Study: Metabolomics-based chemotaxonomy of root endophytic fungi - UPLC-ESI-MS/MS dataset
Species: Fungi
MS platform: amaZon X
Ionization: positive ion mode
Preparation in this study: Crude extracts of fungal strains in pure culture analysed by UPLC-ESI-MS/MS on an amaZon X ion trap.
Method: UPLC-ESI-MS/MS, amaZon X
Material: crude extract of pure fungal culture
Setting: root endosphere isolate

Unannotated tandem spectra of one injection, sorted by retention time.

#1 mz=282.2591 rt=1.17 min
111.1124 8
113.0765 5
121.1208 6
123.1467 9
125.1644 8
128.1271 5
134.0405 7
135.1602 16
137.0547 8
147.1294 9
149.1306 14
151.1277 5
156.1898 5
163.1403 21
167.1667 5
177.1356 18
181.1419 10
182.0690 5
191.1785 19
205.1016 8
206.1354 5
221.0930 5
224.0524 7
224.2792 5
225.1185 8
226.1098 20
236.9853 7
240.0388 8
240.9863 8
245.1688 15
247.2483 100
248.2732 12
263.1343 28
264.1280 8
265.2039 79
266.2365 9

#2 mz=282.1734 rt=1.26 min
103.0996 5
109.1465 5
115.1526 7
121.0970 8
133.0959 6
135.1357 17
139.0550 6
149.0282 16
153.1958 4
163.1896 14
164.1054 5
170.1779 5
177.1849 7
181.2209 6
191.1572 7
198.2265 4
212.2718 7
226.0163 7
237.0384 10
244.0756 8
245.2119 20
247.2482 100
248.2816 6
251.9367 7
262.2981 4
263.1457 22
263.3244 7
263.8644 4
264.1885 11
265.1699 69

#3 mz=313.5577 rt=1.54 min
125.0343 15
137.1177 26
151.1146 14
161.0649 14
170.1156 16
172.2092 15
191.1465 18
197.0532 17
204.9912 15
205.7735 24
209.0390 22
217.2601 15
220.8657 20
228.1782 20
235.1091 27
239.0570 25
240.0850 19
249.7411 21
251.9238 20
253.1168 15
257.1906 77
267.2078 26
269.9432 55
276.0026 17
278.0594 17
278.9734 24
284.0783 22
285.7099 15
291.8297 22
294.1250 31
294.2789 29
295.1526 44
295.8627 46
296.3499 100
297.0528 86
300.7718 23

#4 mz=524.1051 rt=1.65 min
331.0870 11
332.0104 4
349.0117 23
350.0404 7
366.0272 10
460.0980 5
477.8335 4
488.1039 9
506.0754 100
507.0610 17

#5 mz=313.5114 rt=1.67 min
148.9901 14
163.0761 20
165.1510 21
171.1166 37
183.0079 21
184.2094 21
185.9903 14
189.1449 18
191.0673 12
203.0219 13
204.9755 29
213.0217 30
221.0215 12
225.0860 31
235.0259 52
236.0218 12
239.1149 45
240.9398 15
253.1354 13
257.1392 51
266.0580 21
267.0339 15
276.0344 19
277.9250 50
278.2051 14
278.9304 15
281.8055 12
290.3378 38
293.8452 28
294.0902 32
295.1086 55
295.9061 51
296.0258 17
296.3290 61
297.1702 100
311.2954 11

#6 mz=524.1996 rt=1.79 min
217.2091 7
330.1789 6
331.0252 12
348.9956 32
366.0132 27
368.1473 12
424.1492 13
438.2764 8
446.8674 9
450.0531 10
454.4283 8
458.1719 9
463.9359 6
465.9288 8
468.9096 7
476.7444 11
478.0349 7
478.8001 8
481.8756 14
485.7719 10
488.0421 12
489.8041 8
493.3671 7
494.8969 7
500.5251 10
501.9242 9
503.1703 7
504.5767 16
504.8470 12
505.0547 11
505.5227 6
506.0587 100
506.7262 14
507.0968 52
507.9009 11
508.0901 11

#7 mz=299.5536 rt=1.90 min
109.1429 6
123.1457 8
130.0806 40
137.1432 13
145.1735 8
172.0370 26
178.0452 20
178.9707 9
181.0414 7
184.0843 11
185.9269 22
187.0223 41
187.9272 11
196.9043 7
213.1513 9
220.0592 38
221.0351 12
222.1293 6
225.1240 6
229.9590 5
238.1297 7
245.2199 7
256.9421 100
257.9699 76
259.0217 10
262.9929 26
270.0580 6
275.8650 15
276.9841 14
278.3120 7
280.2319 8
281.0232 85
281.2995 10
281.9753 6
282.2861 9
283.0792 34

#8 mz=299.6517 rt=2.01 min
109.0737 9
130.0407 13
151.0219 7
172.0416 29
185.1447 19
186.0046 16
186.9635 39
193.1131 8
197.0096 5
199.0730 10
218.1172 7
219.8124 5
220.0808 9
220.9888 8
221.9610 9
227.0577 5
239.8577 7
240.1222 5
245.9902 6
251.8656 12
253.8840 9
256.9530 100
257.3005 6
257.9736 74
258.9501 12
259.8960 10
261.8973 5
263.0024 19
264.0013 27
272.0253 9
276.0461 9
280.0406 12
281.0446 93
281.9390 20
282.1337 6
283.0727 58

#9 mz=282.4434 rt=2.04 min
111.0151 7
121.0654 13
123.0853 5
133.1233 6
135.1317 10
141.0568 5
149.1217 16
151.1690 16
153.1744 6
163.1164 17
177.1717 16
191.1087 6
195.1228 4
223.0609 8
226.0590 13
237.0658 7
241.0485 4
245.1503 13
247.2135 100
248.2315 18
263.1611 29
264.2424 4
265.2426 70
266.2365 8

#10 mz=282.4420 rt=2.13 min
109.0488 5
123.1235 13
125.1156 5
128.1022 11
133.0889 7
135.0568 11
137.0956 6
139.1097 8
149.1400 21
150.1747 5
153.0944 14
161.1013 7
163.1128 14
167.0620 6
170.0777 9
177.2203 17
181.1821 7
191.1393 10
195.1189 6
205.1361 5
212.2277 5
220.0842 5
223.0226 6
226.0712 6
236.9940 11
239.9541 6
245.1569 24
246.0655 7
247.2184 85
248.2315 16
252.9905 5
263.1708 21
264.3302 6
264.8983 11
265.1903 100
266.2437 5

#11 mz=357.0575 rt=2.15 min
172.1038 22
188.0397 18
212.1654 16
217.1022 47
238.9758 30
253.9626 34
263.1265 36
265.1054 49
269.0186 16
283.1793 52
284.0797 32
284.9338 21
285.1457 25
285.9614 15
293.0298 22
294.1716 21
295.2292 24
310.7850 36
318.7932 15
320.6566 18
322.2403 16
327.0233 16
328.0326 14
328.2462 30
330.0859 18
331.9595 16
332.3727 20
337.0135 58
337.2634 41
338.1890 100
339.0312 38
339.2488 84
339.9397 25
340.1532 25
341.2481 30
355.1783 18

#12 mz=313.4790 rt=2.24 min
103.0387 17
109.1442 54
112.0218 16
117.0218 9
123.0869 24
125.1158 10
137.0963 10
146.0657 24
149.1643 15
151.1435 12
160.9593 10
165.0973 22
185.9905 13
192.1155 17
212.0841 10
221.0531 9
228.0843 18
236.9281 12
239.1431 19
251.0844 18
253.1450 14
257.1129 37
266.0849 31
267.1028 30
269.1468 9
271.7836 39
272.0289 15
273.7092 9
275.7725 11
283.1468 11
295.0663 31
295.3336 13
296.1491 21
297.0247 100
311.0531 21
311.7507 11

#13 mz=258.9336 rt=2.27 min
100.1036 43
117.1152 15
141.1136 25
157.0795 15
159.0270 17
168.9905 23
173.9532 85
181.1974 12
187.0600 23
201.0764 14
201.2439 19
211.0532 26
212.0213 78
215.0641 28
222.2406 14
230.0496 100
231.0216 88
231.2765 19
232.0526 15
235.8117 17
239.9814 16
240.2568 13
240.9390 24
241.9147 20
242.0921 13
242.8894 22
244.2423 13
246.8810 24
254.9315 15

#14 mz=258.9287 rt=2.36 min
103.1287 36
116.9906 36
121.0216 30
138.9902 23
141.1128 53
143.0315 40
144.0301 54
147.0218 20
159.1155 26
173.9705 96
181.8043 20
183.1468 28
187.0189 37
187.2377 19
187.9113 22
191.1781 16
200.1789 13
211.9308 65
213.0350 40
213.9275 16
217.1157 16
223.1006 14
229.2368 44
229.8775 100
230.1887 35
230.8342 66
233.1790 49
234.8343 16
236.0581 20
239.1807 20
240.1703 41
241.1464 91
247.0576 28
254.8348 14

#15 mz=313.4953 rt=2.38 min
103.0609 14
109.1143 69
123.9661 60
137.1768 16
139.1781 22
149.9592 17
165.1158 17
192.9606 14
213.0175 21
219.0529 15
221.1679 29
228.2097 21
232.9319 11
235.1575 16
239.0127 35
248.0220 14
251.1467 12
252.1156 14
252.9792 19
257.2175 28
258.0960 20
259.1250 19
266.9193 54
269.8705 19
270.8380 16
277.2069 30
281.1162 13
284.0441 21
293.9152 15
294.2309 19
295.1039 54
296.2371 100
297.1649 48
308.9279 12
309.9282 13
311.8226 16

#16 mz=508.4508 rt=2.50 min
270.0848 10
283.0505 7
295.9608 5
304.9596 6
331.0164 26
331.9911 6
333.0234 10
335.0778 5
347.0217 5
348.0253 8
349.0427 32
350.0903 11
351.2036 5
366.1264 5
368.4285 5
374.9917 5
394.0892 6
408.3037 5
437.8571 5
460.8043 7
461.0141 6
462.1873 16
462.9008 16
463.7308 6
464.0459 6
465.0841 5
472.0723 20
473.8066 7
485.9708 8
487.4085 6
489.0222 8
490.0855 100
491.0292 17
491.2665 9
492.2504 14
492.9544 6

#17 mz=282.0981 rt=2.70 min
111.1516 4
113.1403 5
121.0928 11
123.1332 8
126.0717 5
128.1540 11
133.0477 5
136.1414 5
136.9732 5
137.8969 4
142.1294 5
147.1126 35
148.1244 74
149.1288 27
154.9448 5
156.1201 7
161.0631 5
163.1254 9
167.0771 5
170.1053 5
177.1221 19
186.9343 6
191.1289 7
207.0872 8
226.1016 24
236.9483 6
245.1000 10
245.9641 4
247.2308 100
248.1703 5
251.1455 6
262.1597 6
263.1845 32
264.9558 8
265.2083 69
271.1780 4

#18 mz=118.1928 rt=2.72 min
100.9594 100
108.9584 40

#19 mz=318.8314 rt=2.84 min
133.0742 7
151.1207 14
155.9606 5
156.1813 4
180.8971 6
200.0232 5
203.0224 5
205.0129 6
216.9443 6
218.9762 6
221.9170 4
230.7467 10
231.0297 17
232.0839 14
248.8507 9
249.0517 4
257.8038 4
259.0919 4
265.0658 17
267.0766 19
269.0748 6
272.0219 8
273.0512 7
274.0844 5
283.0752 56
283.2049 10
297.0377 5
299.2352 40
300.2085 17
301.1108 100
302.0692 7

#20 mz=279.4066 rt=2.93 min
125.1008 4
147.1176 100
148.0732 10
148.9712 7
159.1086 8
189.1182 7
214.9595 5
219.0943 5
220.2143 5
233.0149 6
234.9414 11
237.8965 5
243.0936 8
243.2714 7
244.0529 7
245.1313 6
260.1108 6
261.0468 8
261.2185 8
261.8456 8
263.2287 4
277.8655 4

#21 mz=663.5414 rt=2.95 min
472.8654 4
489.0701 5
495.2660 31
496.2825 14
497.2746 8
551.2743 66
551.5867 5
552.2879 35
572.0536 5
572.5034 6
572.9731 5
574.0544 5
575.9554 5
599.5493 5
599.8258 6
601.4913 6
602.0228 7
603.7906 6
607.2904 100
607.5394 18
608.3311 29
615.8412 9
618.5979 6
618.8605 5
623.9826 5
625.9720 7
628.0292 4
643.7287 6
644.7123 12
645.8636 7
660.4632 5

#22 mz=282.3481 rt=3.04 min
105.1161 6
107.0565 5
109.0601 5
114.1209 8
121.1345 13
123.0856 8
128.1019 7
133.0784 6
135.1142 20
136.0542 6
149.0537 13
150.9620 6
153.1293 8
163.1624 18
169.1402 6
177.1697 15
182.1710 7
191.0544 6
191.2465 10
195.1653 7
205.1482 11
207.0566 5
217.1202 7
222.2093 5
226.0855 31
236.0218 6
237.0660 16
245.0534 5
247.2848 100
248.0900 11
248.2666 6
261.9984 6
263.1976 49
264.0733 14
265.1926 84
266.1417 7

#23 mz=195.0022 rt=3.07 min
107.0422 8
116.9283 45
117.1488 38
121.1155 97
125.0519 16
133.0267 75
137.0533 43
148.8660 17
151.8967 37
163.8349 25
165.1723 5
166.9737 100
169.8024 14
175.0278 61
175.9541 8

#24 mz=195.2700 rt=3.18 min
118.0411 84
125.0883 27
132.1778 27
132.9898 8
135.0157 17
147.0531 29
149.0283 34
150.0141 27
152.9261 12
153.1494 41
164.9282 100
166.9265 11
176.8595 44
177.0084 15

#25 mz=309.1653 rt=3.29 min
107.0215 5
109.1464 7
134.1767 7
150.9638 11
167.0182 18
175.0417 7
178.9282 6
181.1816 7
191.1805 6
199.1371 7
204.9906 6
212.0828 8
227.0843 7
240.9282 7
243.0847 11
245.0578 50
246.0633 18
248.1616 13
249.0219 12
251.0497 9
261.9398 9
263.0357 14
264.1197 6
273.0372 100
274.1499 8
275.2717 6
276.1725 5
279.7455 8
281.0156 11
288.2607 6
289.0830 28
289.7811 6
290.1095 18
291.0155 90
291.2011 7
292.1259 7

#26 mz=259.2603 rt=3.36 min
103.1152 11
105.1150 32
111.0219 17
132.0837 19
145.1032 39
147.0843 33
159.9783 25
161.9278 12
169.0219 16
172.0577 12
172.9025 13
173.9512 97
175.1154 23
179.1211 23
182.9980 15
186.8964 19
187.2069 40
193.0846 26
197.0870 23
198.1000 47
213.0852 13
214.0616 22
215.1217 18
216.0214 23
221.1524 62
225.0530 22
228.9983 22
230.8038 15
231.1777 34
238.0220 17
239.1274 54
239.7410 53
240.1668 50
241.0764 100
248.9905 22
256.8654 15

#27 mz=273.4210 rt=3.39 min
111.0608 9
123.0514 14
131.0841 7
143.1073 7
144.0740 86
145.1192 10
146.0218 6
175.0218 8
178.0846 5
183.0221 4
185.2307 8
186.1779 5
189.0533 4
195.1124 14
211.9909 4
213.1108 7
223.2430 5
227.9560 5
230.0403 6
236.9984 13
244.0112 7
245.1870 16
249.8336 5
253.8689 6
255.1066 100
256.1130 46
257.0177 4

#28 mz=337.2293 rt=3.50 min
167.0239 16
223.0526 20
231.0671 5
243.0623 5
259.0645 15
273.0807 6
287.0365 89
288.0389 19
301.0321 8
305.0263 100
306.0421 14
319.0234 30
320.0706 6

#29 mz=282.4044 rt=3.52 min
109.1260 9
121.0909 6
123.0647 8
125.0613 16
134.0518 5
135.1663 26
137.0786 17
139.1221 9
149.1127 29
156.1649 11
163.1387 9
165.1140 8
167.1621 11
169.0272 6
170.1580 27
177.1121 17
180.9737 7
184.1453 7
191.1741 8
192.9594 5
198.2285 10
208.1154 6
209.0083 6
220.1353 17
221.0843 6
226.0327 9
227.1687 12
237.0012 8
241.0719 13
245.0277 8
247.2725 100
248.2735 26
254.9861 14
263.1960 32
264.0702 48
265.2042 87

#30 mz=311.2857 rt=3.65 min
167.0267 6
275.0443 100
276.0545 13
293.0422 67
294.0341 8

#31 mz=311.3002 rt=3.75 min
167.0591 11
275.0506 100
276.0630 18
293.0493 68
294.0286 9

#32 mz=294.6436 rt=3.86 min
167.0173 39
170.1757 4
191.0385 5
229.0459 6
230.0436 5
231.1017 5
234.0232 5
247.1905 6
248.0523 74
248.8553 5
249.1016 10
249.9835 4
257.0127 5
259.0479 50
275.0062 96
276.0215 19
277.0787 100
292.9582 6

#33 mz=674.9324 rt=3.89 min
326.1468 6
356.6737 7
362.0497 5
363.0677 100
364.0011 12
503.1537 8
504.1923 8
563.9553 7
585.5005 6
587.2477 9
588.0107 7
588.9108 10
593.7369 6
602.0588 10
603.0374 36
609.9823 8
611.9573 12
613.7498 6
614.9983 6
619.9548 15
627.9236 23
628.7558 8
629.9186 8
630.3311 6
636.8735 6
637.9695 53
638.9880 39
640.0990 26
651.1339 13
654.9756 7
655.7311 11
656.0084 66
656.3457 12
656.9632 27
657.3980 16
657.9471 16

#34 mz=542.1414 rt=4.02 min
162.1188 32
386.0103 16
446.0156 35
447.0704 11
448.0146 5
470.0819 10
471.0534 7
488.0522 100
489.0500 28
490.0478 6
506.0239 60
507.0056 18
524.0352 57
525.0549 15

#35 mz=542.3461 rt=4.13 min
162.0650 30
163.1234 4
386.0115 13
446.0686 38
446.9871 9
470.0508 21
488.0352 100
489.0226 23
490.1014 14
505.9820 42
507.0160 14
513.0720 4
519.9928 5
523.1531 7
524.0331 81
525.0343 12
526.0469 7

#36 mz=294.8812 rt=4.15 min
151.0430 9
187.1359 5
229.0863 5
231.0880 21
241.0771 5
248.1056 4
259.0833 100
275.0609 5
277.0568 77

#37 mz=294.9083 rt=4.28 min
151.0534 22
167.0277 11
201.0095 5
207.0487 5
215.1106 5
229.1049 40
230.0442 14
231.0717 24
233.1045 6
247.0713 59
248.0769 62
249.0309 9
257.0563 98
258.0648 25
259.0733 100
275.0433 99
276.0030 21
277.0284 91

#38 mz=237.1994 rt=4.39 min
108.0438 4
118.0408 100
149.9791 11
159.0284 23
177.0855 11
195.0164 17
219.1027 12

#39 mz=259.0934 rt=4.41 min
123.1390 7
145.9902 4
161.9902 4
167.0287 15
173.9875 52
187.0739 13
187.9650 7
197.0195 8
201.0364 7
203.0865 10
212.9465 15
215.1471 14
223.0843 4
227.0252 100
229.1124 45
230.0100 13
231.1750 10
236.1833 7
236.8327 7
237.2662 9
239.0754 23
240.1664 40
240.7453 5
241.1512 22
241.8381 5
247.0531 6

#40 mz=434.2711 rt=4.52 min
159.0394 7
381.0057 45
382.0153 9
399.0271 100
399.9920 22
416.0708 35
417.0430 10
